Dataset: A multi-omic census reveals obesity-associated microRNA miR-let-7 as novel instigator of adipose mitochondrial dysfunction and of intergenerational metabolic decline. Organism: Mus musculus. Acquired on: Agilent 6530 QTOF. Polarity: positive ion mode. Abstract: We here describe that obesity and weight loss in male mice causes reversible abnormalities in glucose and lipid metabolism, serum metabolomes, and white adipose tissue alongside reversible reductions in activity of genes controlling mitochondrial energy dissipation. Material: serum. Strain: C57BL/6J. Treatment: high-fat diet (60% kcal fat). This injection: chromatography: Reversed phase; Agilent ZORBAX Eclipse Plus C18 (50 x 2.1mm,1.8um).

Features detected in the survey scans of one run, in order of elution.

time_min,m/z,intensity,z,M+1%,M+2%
1.23,173.090,7.5e2,-,-,-
1.23,209.091,1.2e3,-,-,-
1.23,224.125,1.2e3,-,-,-
1.23,192.027,1.1e3,-,-,-
1.23,402.949,9.6e2,-,-,-
1.24,248.951,1.3e3,-,-,-
1.24,332.927,9.7e2,-,-,-
1.24,141.072,7.4e2,-,-,-
1.24,190.106,7.3e2,-,-,-
1.24,336.126,1.3e3,-,-,-
1.24,270.936,1.3e3,-,-,-
1.24,105.110,8.7e2,-,-,-
1.24,389.013,7.5e2,-,-,-
1.25,171.017,1.5e3,-,-,-
1.25,310.949,1.1e3,-,-,-
1.25,206.101,9.2e2,-,-,-
1.25,98.919,7.7e2,-,-,-
1.25,177.025,2.7e3,-,-,-
1.25,212.975,2.0e3,-,-,-
1.25,249.156,1.8e3,-,-,-
1.25,145.052,1.8e3,-,-,-
1.25,226.083,1.3e3,-,-,-
1.25,441.111,1.0e3,-,-,-
1.25,463.096,8.0e2,-,-,-
1.25,209.001,7.9e2,-,-,-
1.26,357.216,9.9e2,-,-,-
1.26,242.985,9.3e2,-,-,-
1.26,234.985,8.5e2,-,-,-
1.26,90.055,3.3e3,-,-,-
1.26,185.043,1.0e3,-,-,-
1.26,176.110,9.8e2,-,-,-
1.27,359.166,1.0e3,-,-,-
1.27,367.158,9.9e2,-,-,-
1.27,324.103,2.8e3,-,-,-
1.27,341.158,2.4e3,1,19,-
1.27,266.057,1.2e3,-,-,-
1.27,357.210,1.2e3,-,-,-
1.27,192.023,1.0e3,-,-,-
1.27,318.097,9.3e2,-,-,-
1.27,269.075,8.8e2,-,-,-
1.28,139.051,4.3e3,-,-,-
1.28,345.178,2.0e3,-,-,-
1.28,196.097,1.4e3,-,-,-
1.28,428.286,1.2e3,1,45,-
1.28,104.071,8.7e2,-,-,-
1.29,142.943,3.2e3,-,-,-
1.29,86.096,2.1e3,-,-,-
1.29,128.068,1.1e3,-,-,-
1.29,182.988,1.1e3,-,-,-
1.29,333.176,1.0e3,-,-,-
1.29,233.047,8.5e2,-,-,-
1.29,274.178,7.5e2,-,-,-
1.29,140.902,6.9e2,-,-,-
1.29,158.003,2.4e3,-,-,-
1.29,126.021,1.4e3,-,-,-
1.29,224.129,1.0e3,-,-,-
1.29,162.046,9.2e2,-,-,-
1.29,227.044,8.4e2,-,-,-
1.29,261.012,7.9e2,-,-,-
1.30,189.088,2.5e3,-,-,-
1.30,314.124,2.0e3,1,23,-
1.30,158.963,1.7e3,-,-,-
1.30,194.118,9.2e2,-,-,-
1.30,222.885,7.5e2,-,-,-
1.31,118.049,1.9e3,-,-,-
1.31,162.013,1.7e3,-,-,-
1.31,167.011,9.6e2,-,-,-
1.31,249.150,9.5e2,-,-,-
1.31,100.076,2.3e3,-,-,-
1.31,76.040,2.0e3,-,-,-
1.31,210.087,1.4e3,-,-,-
1.31,959.954,7.6e2,-,-,-
1.32,102.013,1.3e3,-,-,-
1.32,130.007,9.6e2,-,-,-
1.32,165.013,2.4e3,-,-,-
1.32,275.159,2.3e3,-,-,-
1.33,316.002,2.5e3,-,-,-
1.33,113.035,2.5e3,-,-,-
1.34,139.050,4.0e3,-,-,-
1.34,294.018,2.8e3,-,-,-
1.34,220.118,2.2e3,-,-,-
1.34,250.975,1.6e3,-,-,-
1.34,375.015,1.6e3,-,-,-
1.34,85.029,4.1e3,-,-,-
1.34,549.056,2.7e3,-,-,-
1.34,390.985,2.5e3,-,-,-
1.34,337.064,2.3e3,-,-,-
1.34,447.690,2.1e3,2,39,-
1.34,282.125,2.0e3,-,-,-
1.34,286.138,1.6e3,-,-,-
1.34,572.042,1.2e3,-,-,-
1.34,379.032,1.1e3,-,-,-
1.34,565.027,8.7e2,-,-,-
1.34,309.986,8.5e2,-,-,-
1.35,397.029,2.1e3,-,-,-
1.35,347.022,1.3e3,-,-,-
1.35,177.090,9.3e2,-,-,-
1.35,333.138,7.3e2,-,-,-
1.35,587.018,7.2e2,-,-,-
1.35,141.041,7.0e2,-,-,-
